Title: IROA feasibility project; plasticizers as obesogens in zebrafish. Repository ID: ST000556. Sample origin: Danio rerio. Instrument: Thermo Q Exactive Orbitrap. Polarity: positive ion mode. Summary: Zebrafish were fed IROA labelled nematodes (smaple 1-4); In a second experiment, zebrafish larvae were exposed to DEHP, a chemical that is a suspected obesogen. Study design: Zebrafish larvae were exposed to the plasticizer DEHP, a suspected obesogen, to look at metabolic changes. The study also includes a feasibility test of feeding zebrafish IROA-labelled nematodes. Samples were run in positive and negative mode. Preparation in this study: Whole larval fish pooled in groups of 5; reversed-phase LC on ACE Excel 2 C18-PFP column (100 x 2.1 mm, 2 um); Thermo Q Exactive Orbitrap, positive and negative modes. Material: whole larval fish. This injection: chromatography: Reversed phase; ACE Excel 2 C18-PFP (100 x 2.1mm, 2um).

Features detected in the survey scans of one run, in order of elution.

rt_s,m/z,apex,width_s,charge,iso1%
887,443.334,1.5e5,6,1,27
887,88.076,1.1e5,11,-,-
887,421.353,8.5e4,6,1,28
887,213.185,4.7e4,3,1,16
888,228.231,2.0e5,3,1,14
889,223.063,3.5e5,3,-,-
889,371.101,2.9e5,3,1,32
889,149.045,1.7e5,3,-,-
889,494.173,5.5e4,3,1,44
889,224.063,5.2e4,3,-,-
889,190.071,2.6e5,3,-,-
889,167.055,2.5e5,3,-,-
889,297.081,2.2e5,3,1,27
889,85.076,7.4e4,1,-,-
890,303.253,6.1e4,3,1,19
890,336.309,2.5e5,3,1,24
890,319.283,1.5e5,3,1,20
890,341.265,1.4e5,3,1,20
890,227.200,5.9e4,4,-,-
891,81.521,7.0e4,2,-,-
892,377.324,2.1e5,6,1,23
892,399.309,1.9e5,7,1,24
892,85.076,7.9e4,1,-,-
892,299.256,6.1e4,3,1,21
892,210.221,4.8e4,3,-,-
892,94.045,1.3e5,1,-,-
892,82.537,4.7e4,1,-,-
893,850.252,4.7e4,28,-,-
893,851.252,4.1e4,27,1,78
893,88.076,1.1e5,5,-,-
894,238.199,8.5e4,5,-,-
896,81.521,5.9e4,3,-,-
897,275.258,2.2e5,3,1,16
897,297.239,1.8e5,3,1,18
897,292.283,1.1e5,3,1,20
897,333.299,2.4e5,6,1,19
898,355.280,2.4e5,6,1,21
898,151.096,5.5e4,16,-,-
898,81.521,5.3e4,1,-,-
898,84.058,4.5e4,2,-,-
